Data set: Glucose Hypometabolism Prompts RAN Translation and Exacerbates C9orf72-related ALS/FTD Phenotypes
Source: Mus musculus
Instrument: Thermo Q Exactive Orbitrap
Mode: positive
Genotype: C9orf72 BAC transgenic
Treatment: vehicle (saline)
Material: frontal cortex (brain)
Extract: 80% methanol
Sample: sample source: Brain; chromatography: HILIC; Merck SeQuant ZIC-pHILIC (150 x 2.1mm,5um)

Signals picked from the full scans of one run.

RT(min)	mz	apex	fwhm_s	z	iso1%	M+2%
11.67	89.071	7.3e4	17	-	-	-
11.67	173.128	5.7e4	14	-	-	-
11.67	117.066	5.3e4	372	-	-	-
11.67	241.154	4.6e4	7	-	-	-
11.67	257.149	3.7e4	7	-	-	-
11.69	219.097	2.5e5	21	-	-	-
11.69	233.076	2.4e5	11	-	-	-
11.69	416.070	2.3e5	10	-	-	-
11.69	276.154	2.2e5	12	-	-	-
11.69	247.139	1.5e5	10	-	-	-
11.69	323.108	1.1e5	7	-	-	-
11.69	188.055	9.1e4	11	-	-	-
11.69	178.071	6.8e4	8	-	-	-
11.69	153.102	4.3e4	8	-	-	-
11.69	236.072	4.2e4	14	-	-	-
11.69	115.063	3.9e4	7	-	-	-
11.71	292.102	3.5e5	21	1	13	-
11.71	228.026	2.0e5	8	-	-	-
11.71	449.108	1.2e5	11	-	-	-
11.71	163.053	1.1e5	130	-	-	-
11.71	206.077	1.0e5	61	-	-	-
11.71	142.049	6.5e4	10	-	-	-
11.71	285.068	6.3e4	10	-	-	-
11.71	134.081	6.0e4	23	-	-	-
11.71	557.089	5.2e4	6	-	-	-
11.71	520.180	5.0e4	29	-	-	-
11.71	390.081	4.9e4	8	-	-	-
11.71	120.055	4.8e4	12	-	-	-
11.71	159.076	3.7e4	8	-	-	-
11.71	150.091	2.9e4	21	-	-	-
11.73	142.020	2.4e5	7	-	-	-
11.73	559.157	2.4e5	13	1	22	-
11.73	250.050	2.0e5	11	-	-	-
11.73	249.107	1.6e5	12	-	-	-
11.73	151.086	1.2e5	19	-	-	-
11.73	331.089	1.0e5	8	-	-	-
11.73	325.091	1.0e5	12	-	-	-
11.73	136.075	7.5e4	373	-	-	-
11.73	258.144	7.2e4	10	-	-	-
11.73	289.079	6.8e4	10	-	-	-
11.73	249.144	5.5e4	12	-	-	-
11.73	132.071	5.5e4	12	-	-	-
11.73	395.160	4.2e4	11	-	-	-
11.73	146.165	4.0e4	7	-	-	-
11.73	94.065	3.4e4	8	-	-	-
11.73	270.147	3.3e4	16	-	-	-
11.75	353.113	4.3e5	12	1	13	-
11.75	565.082	3.0e5	8	-	-	-
11.75	183.052	1.8e5	12	-	-	-
11.75	143.023	1.5e5	12	-	-	-
11.75	446.045	1.0e5	10	-	-	-
11.75	263.087	7.2e4	13	-	-	-
11.75	179.982	6.8e4	13	-	-	-
11.75	128.081	5.5e4	25	-	-	-
11.75	145.985	5.4e4	23	-	-	-
11.75	123.091	4.0e4	50	-	-	-
11.75	140.081	3.8e4	16	-	-	-
11.75	587.063	3.5e4	5	-	-	-
11.75	730.045	3.4e4	6	-	-	-
11.75	275.102	3.0e4	7	-	-	-
11.75	310.131	3.0e4	13	-	-	-
11.77	205.034	4.1e5	15	-	-	-
11.77	305.026	2.7e5	13	-	-	-
11.77	343.011	1.5e5	12	-	-	-
11.77	706.100	1.2e5	7	-	-	-
11.77	466.019	7.3e4	10	-	-	-
11.77	847.119	5.7e4	6	-	-	-
11.77	607.037	4.8e4	6	-	-	-
11.77	235.912	4.8e4	12	-	-	-
11.77	259.128	4.3e4	9	-	-	-
11.77	187.107	3.8e4	21	-	-	-
11.77	167.048	3.7e4	21	-	-	-
11.77	450.126	3.7e4	10	-	-	-
11.77	185.990	3.6e4	11	-	-	-
11.77	97.039	3.1e4	23	-	-	-
11.79	268.102	3.5e5	29	1	13	-
11.79	290.145	1.6e5	9	-	-	-
11.79	562.094	1.0e5	11	-	-	-
11.79	335.134	9.7e4	24	-	-	-
11.79	315.157	6.5e4	13	-	-	-
11.79	205.118	5.5e4	10	-	-	-
11.79	228.232	5.5e4	312	-	-	-
11.79	380.122	4.7e4	10	-	-	-
11.79	186.034	4.5e4	55	-	-	-
11.79	125.107	4.1e4	32	-	-	-
11.79	227.060	3.9e4	17	-	-	-
11.79	262.026	3.4e4	9	-	-	-
11.79	213.159	3.2e4	10	-	-	-
11.81	327.007	7.7e4	18	-	-	-
11.81	443.081	6.8e4	16	-	-	-
11.81	133.076	3.7e4	55	-	-	-
11.81	319.124	3.5e4	6	-	-	-
11.81	134.071	3.1e4	7	-	-	-
11.81	161.992	2.6e4	9	-	-	-
11.83	260.052	1.8e5	11	-	-	-
11.83	278.080	1.4e5	13	-	-	-
11.83	508.170	1.1e5	21	-	-	-
11.83	654.082	6.4e4	9	-	-	-
11.83	233.914	5.0e4	29	-	-	-
11.83	142.015	4.4e4	9	-	-	-
11.83	230.139	3.4e4	13	-	-	-
11.83	131.118	2.8e4	11	-	-	-
11.83	143.126	2.5e4	7	-	-	-
11.85	513.063	1.9e5	10	-	-	-
11.85	274.068	1.8e5	12	-	-	-
11.85	200.022	4.2e4	15	-	-	-
11.85	161.117	3.6e4	34	-	-	-
11.85	150.112	3.3e4	7	-	-	-
11.85	210.169	2.8e4	13	-	-	-
11.85	168.076	2.6e4	13	-	-	-
11.87	302.063	3.4e5	16	1	10	-
11.87	252.072	3.3e5	9	1	11	-
11.87	372.044	3.1e5	12	-	-	-
11.87	314.039	2.2e5	11	-	-	-
11.87	195.005	9.6e4	9	-	-	-
11.87	167.081	7.7e4	363	-	-	-
11.87	455.058	6.1e4	9	-	-	-
11.87	226.118	5.0e4	19	-	-	-
11.87	208.132	2.6e4	13	-	-	-
11.89	116.010	3.0e5	11	-	-	-
11.89	248.052	3.0e5	11	-	-	-
11.89	162.123	9.5e4	25	-	-	-
11.89	106.086	8.6e4	34	-	-	-
11.89	177.087	8.1e4	18	-	-	-
11.89	115.039	7.7e4	11	-	-	-
11.89	150.076	6.4e4	10	-	-	-
11.89	174.076	6.2e4	18	-	-	-
11.89	133.049	6.1e4	10	-	-	-
11.89	535.045	5.5e4	9	-	-	-
11.89	281.105	5.1e4	24	-	-	-
11.89	132.071	4.6e4	17	-	-	-
11.89	319.089	3.8e4	9	-	-	-
11.89	345.033	2.7e4	5	-	-	-
11.91	202.070	3.6e5	9	1	8	-
11.91	98.984	2.1e5	12	-	-	-
11.91	284.052	1.8e5	13	-	-	-
11.91	190.047	1.4e5	11	-	-	-
11.91	394.026	1.2e5	12	-	-	-
11.91	214.047	9.8e4	11	-	-	-
11.91	234.096	4.7e4	31	-	-	-
11.91	120.966	3.9e4	19	-	-	-
11.91	214.180	2.7e4	8	-	-	-
11.93	238.091	1.9e5	18	-	-	-
11.93	261.119	1.3e5	13	-	-	-
11.93	102.091	1.0e5	60	-	-	-
11.93	250.998	6.4e4	12	-	-	-
11.93	147.070	4.2e4	39	-	-	-
11.93	364.063	3.5e4	13	-	-	-
11.93	174.112	3.5e4	6	-	-	-
11.93	111.091	3.0e4	9	-	-	-
11.93	248.031	2.9e4	18	-	-	-
11.95	242.076	4.0e5	11	1	10	-
11.95	253.008	2.8e5	13	-	-	-
11.95	186.185	7.2e4	368	-	-	-
11.95	230.102	6.6e4	11	-	-	-
11.95	336.021	5.6e4	11	-	-	-
11.95	156.065	4.9e4	18	-	-	-
11.95	259.092	4.8e4	13	-	-	-
11.95	140.001	4.1e4	23	-	-	-
11.97	195.002	2.4e5	10	-	-	-
11.97	346.125	5.5e4	12	-	-	-
11.97	126.091	4.7e4	67	-	-	-
11.97	290.268	4.5e4	323	-	-	-
11.97	333.139	4.5e4	9	-	-	-
11.97	147.082	3.8e4	23	-	-	-
11.97	324.044	3.6e4	13	-	-	-
11.97	230.230	3.5e4	15	-	-	-
11.97	153.102	3.0e4	11	-	-	-
11.99	684.254	2.9e5	24	1	30	-
11.99	317.073	2.8e5	10	-	-	-
11.99	176.045	1.5e5	8	-	-	-
11.99	255.064	1.4e5	10	-	-	-
11.99	308.105	7.1e4	8	-	-	-
11.99	245.056	6.5e4	14	-	-	-
11.99	127.050	4.9e4	353	-	-	-
11.99	323.108	4.7e4	13	-	-	-
11.99	272.979	4.1e4	12	-	-	-
11.99	277.095	3.8e4	12	-	-	-
11.99	140.081	3.5e4	336	-	-	-
12.01	120.065	4.4e5	23	-	-	-
12.01	106.050	3.0e5	16	-	-	-
12.01	175.071	2.8e5	14	-	-	-
12.01	157.060	2.6e5	11	-	-	-
12.01	292.113	2.0e5	16	-	-	-
12.01	230.042	1.9e5	19	-	-	-
12.01	250.091	1.8e5	13	-	-	-
12.01	122.027	1.5e5	18	-	-	-
12.01	568.136	1.4e5	11	-	-	-
12.01	206.065	1.2e5	11	-	-	-
12.01	701.096	1.2e5	12	-	-	-
12.01	308.071	1.0e5	27	-	-	-
12.01	582.059	1.0e5	11	-	-	-
12.01	389.048	9.5e4	12	-	-	-
12.01	308.075	8.4e4	12	-	-	-
12.01	209.059	7.7e4	10	-	-	-
12.01	296.055	7.3e4	16	-	-	-
12.01	269.073	6.5e4	11	-	-	-
12.01	206.085	5.4e4	11	-	-	-
12.01	267.097	5.4e4	8	-	-	-
12.01	164.143	5.3e4	356	-	-	-
12.01	260.034	5.3e4	13	-	-	-
12.01	212.031	4.9e4	13	-	-	-
12.01	176.961	4.6e4	14	-	-	-
12.01	330.985	4.6e4	8	-	-	-
12.01	808.244	4.3e4	22	-	-	-
12.01	228.122	3.9e4	57	-	-	-
12.01	409.124	2.7e4	10	-	-	-
12.03	276.014	2.0e5	10	-	-	-
12.03	262.139	1.8e5	10	-	-	-
12.03	177.052	1.2e5	10	-	-	-
12.03	254.032	9.4e4	10	-	-	-
12.03	182.063	9.3e4	12	-	-	-
12.03	297.980	8.6e4	8	-	-	-
12.03	304.078	8.5e4	12	-	-	-
12.03	241.985	8.2e4	11	-	-	-
12.03	79.990	7.1e4	12	-	-	-
12.03	184.027	6.8e4	8	-	-	-
12.03	122.081	5.9e4	28	-	-	-
12.03	82.048	5.2e4	171	-	-	-
12.03	122.060	5.2e4	218	-	-	-
12.03	162.022	4.3e4	20	-	-	-
12.03	228.097	4.0e4	5	-	-	-
12.03	279.118	3.7e4	32	-	-	-
12.03	161.092	2.9e4	28	-	-	-
12.03	444.125	2.7e4	7	-	-	-
12.05	187.071	1.8e5	11	-	-	-
12.05	217.081	1.6e5	14	-	-	-
12.05	193.081	9.9e4	13	-	-	-
12.05	564.097	9.8e4	12	-	-	-
12.05	74.023	9.5e4	13	-	-	-
12.05	689.209	6.4e4	11	-	-	-
12.05	169.079	6.3e4	369	-	-	-
12.05	102.066	6.1e4	147	-	-	-
12.05	562.081	6.0e4	10	-	-	-
12.05	156.026	5.1e4	8	-	-	-
12.05	170.081	4.6e4	140	-	-	-
12.05	339.069	4.5e4	11	-	-	-
12.05	346.046	4.2e4	6	-	-	-
12.05	315.049	4.1e4	8	-	-	-
12.05	161.079	3.9e4	23	-	-	-
12.05	256.165	3.1e4	24	-	-	-
12.05	226.118	3.1e4	14	-	-	-
12.07	330.071	3.0e5	17	1	10	-
12.07	220.019	1.8e5	23	-	-	-
12.07	276.155	1.4e5	12	-	-	-
12.07	285.120	1.3e5	24	-	-	-
12.07	199.034	1.2e5	12	-	-	-
12.07	466.061	7.2e4	12	-	-	-
12.07	185.114	6.8e4	20	-	-	-
12.07	255.028	4.4e4	11	-	-	-
12.07	135.041	4.1e4	12	-	-	-
12.07	182.081	3.7e4	49	-	-	-
12.09	304.161	2.0e5	8	-	-	-
12.09	500.090	1.2e5	10	-	-	-
12.09	210.075	8.3e4	10	-	-	-
12.09	257.089	8.0e4	19	-	-	-
12.09	389.131	6.3e4	13	-	-	-
12.09	257.041	6.1e4	10	-	-	-
12.09	279.154	5.3e4	8	-	-	-
12.09	239.031	5.3e4	8	-	-	-
12.09	150.058	4.3e4	43	-	-	-
12.09	152.081	3.6e4	29	-	-	-
12.09	273.118	3.6e4	5	-	-	-
12.11	309.165	2.1e5	19	-	-	-
12.11	212.042	1.5e5	10	-	-	-
12.11	290.134	1.1e5	11	-	-	-
12.11	194.048	1.1e5	27	-	-	-
12.11	347.024	8.8e4	11	-	-	-
12.11	154.086	4.9e4	72	-	-	-
12.11	213.048	4.7e4	7	-	-	-
12.11	198.054	3.7e4	8	-	-	-
12.11	278.097	3.7e4	10	-	-	-
12.11	187.180	3.0e4	49	-	-	-
12.13	177.102	2.6e5	25	1	11	-
12.13	219.097	1.9e5	11	-	-	-
12.13	342.068	1.5e5	13	-	-	-
12.13	395.066	8.4e4	17	-	-	-
12.13	148.067	7.2e4	19	-	-	-
12.13	120.080	5.5e4	230	-	-	-
12.13	405.198	4.7e4	25	-	-	-
12.13	472.164	4.2e4	7	-	-	-
12.13	263.123	3.5e4	8	-	-	-
12.13	131.118	3.3e4	331	-	-	-
12.13	168.076	2.6e4	198	-	-	-
12.15	450.017	2.6e5	13	-	-	-
12.15	221.076	1.7e5	14	-	-	-
12.15	202.122	1.3e5	382	-	-	-
12.15	569.054	9.4e4	10	-	-	-
12.15	315.079	6.1e4	8	-	-	-
12.15	506.013	4.7e4	11	-	-	-
12.15	262.068	4.5e4	8	-	-	-
12.15	235.992	3.3e4	16	-	-	-
12.15	216.160	3.0e4	7	-	-	-
12.17	400.243	8.7e4	35	-	-	-
12.17	484.275	7.0e4	17	-	-	-
12.17	198.075	5.0e4	7	-	-	-
12.17	193.133	3.0e4	13	-	-	-
12.17	147.071	2.6e4	13	-	-	-
12.19	160.075	3.2e5	27	-	-	-
12.19	615.153	1.1e5	11	-	-	-
12.19	357.055	6.9e4	11	-	-	-
12.19	293.097	6.1e4	10	-	-	-
12.19	234.110	5.1e4	9	-	-	-
12.19	140.001	3.3e4	16	-	-	-
12.19	245.076	3.2e4	11	-	-	-
12.19	130.122	3.1e4	348	-	-	-
12.19	706.081	3.1e4	10	-	-	-
12.19	130.097	2.5e4	14	-	-	-
12.21	285.068	9.4e4	7	-	-	-
12.21	709.790	6.3e4	17	-	-	-
12.21	245.041	5.9e4	11	-	-	-
12.21	227.115	5.5e4	15	-	-	-
12.21	319.124	4.2e4	21	-	-	-
12.21	324.128	4.0e4	15	-	-	-
12.21	855.063	3.7e4	6	-	-	-
12.23	205.118	4.1e5	11	1	11	-
12.23	241.048	3.1e5	13	-	-	-
12.23	469.048	1.0e5	11	-	-	-
12.23	263.087	7.2e4	14	-	-	-
12.23	828.088	4.9e4	16	3	83	-
12.23	163.125	3.7e4	57	-	-	-
12.23	874.094	3.6e4	7	-	-	-
12.23	132.071	3.2e4	88	-	-	-
12.23	451.020	3.0e4	9	-	-	-
12.25	338.075	2.0e5	13	-	-	-
12.25	237.107	1.3e5	14	-	-	-
12.25	709.933	6.3e4	16	-	-	-
12.25	346.039	6.2e4	11	-	-	-
12.25	160.096	5.7e4	44	-	-	-
12.25	271.035	5.5e4	12	-	-	-
12.25	394.127	5.0e4	13	-	-	-
12.25	134.081	3.6e4	87	-	-	-
12.25	706.225	3.4e4	9	-	-	-
12.25	588.085	3.0e4	9	-	-	-
12.25	126.102	2.5e4	7	-	-	-
12.27	625.114	4.1e5	12	1	22	6
12.27	630.069	1.2e5	12	1	22	-
12.27	140.037	5.5e4	11	-	-	-
12.27	290.145	4.6e4	10	-	-	-
12.27	405.008	4.3e4	16	-	-	-
12.27	230.149	3.5e4	12	-	-	-
12.27	182.031	2.6e4	6	-	-	-
12.29	244.092	1.5e5	12	-	-	-
12.29	827.920	6.2e4	10	3	85	-
12.29	140.070	4.3e4	362	-	-	-
12.29	795.112	3.6e4	5	-	-	-
12.29	323.108	3.5e4	11	-	-	-
12.29	291.154	3.4e4	9	-	-	-
12.29	92.070	3.1e4	7	-	-	-
12.29	664.169	2.8e4	12	-	-	-
12.29	710.506	2.7e4	6	-	-	-
12.31	203.150	4.5e5	37	1	9	-
12.31	422.035	8.8e4	24	-	-	-
12.31	710.077	8.7e4	15	-	-	-
12.31	620.098	7.7e4	14	-	-	-
12.31	524.101	5.0e4	7	-	-	-
12.31	163.127	3.5e4	10	-	-	-
12.31	776.081	3.4e4	6	-	-	-
12.31	956.133	3.2e4	5	-	-	-
12.33	273.147	7.6e4	9	-	-	-
12.33	697.100	6.4e4	6	-	-	-
12.33	278.086	3.3e4	40	-	-	-
12.33	132.072	2.8e4	62	-	-	-
12.35	249.053	3.8e5	11	1	11	-
12.35	371.035	2.6e5	10	-	-	-
12.35	247.093	1.7e5	12	-	-	-
12.35	233.041	1.2e5	12	-	-	-
12.35	296.097	8.6e4	38	-	-	-
12.35	351.040	8.6e4	10	-	-	-
12.35	188.055	6.9e4	9	-	-	-
12.35	490.072	4.2e4	11	-	-	-
12.35	204.075	4.0e4	5	-	-	-
12.35	846.306	3.1e4	16	-	-	-
12.35	164.081	3.0e4	161	-	-	-
12.35	178.072	3.0e4	14	-	-	-
12.35	602.100	3.0e4	15	-	-	-
12.37	255.064	8.4e4	10	-	-	-
12.37	579.072	4.3e4	9	-	-	-
12.37	621.442	3.1e4	9	-	-	-
12.37	203.048	3.0e4	9	-	-	-
12.40	126.055	3.7e5	374	-	-	-
12.40	168.065	3.2e5	10	1	9	-
12.40	447.031	1.3e5	9	-	-	-
12.40	706.063	1.0e5	7	1	19	-
12.40	176.961	6.4e4	19	-	-	-
12.40	666.929	3.7e4	7	-	-	-
12.40	260.010	3.7e4	34	-	-	-
12.40	153.077	2.7e4	225	-	-	-
12.40	115.039	2.5e4	10	-	-	-
12.40	217.988	2.5e4	15	-	-	-
12.42	373.910	5.0e4	14	-	-	-
12.42	218.984	4.9e4	30	-	-	-
12.42	279.005	3.5e4	37	-	-	-
12.42	459.901	2.9e4	18	-	-	-
12.42	272.052	2.5e4	10	-	-	-
12.42	108.044	2.4e4	15	-	-	-
12.44	416.859	3.9e5	15	-	-	-
12.44	311.963	4.8e4	10	-	-	-
12.44	316.960	3.9e4	20	-	-	-
12.44	263.027	2.5e4	25	-	-	-
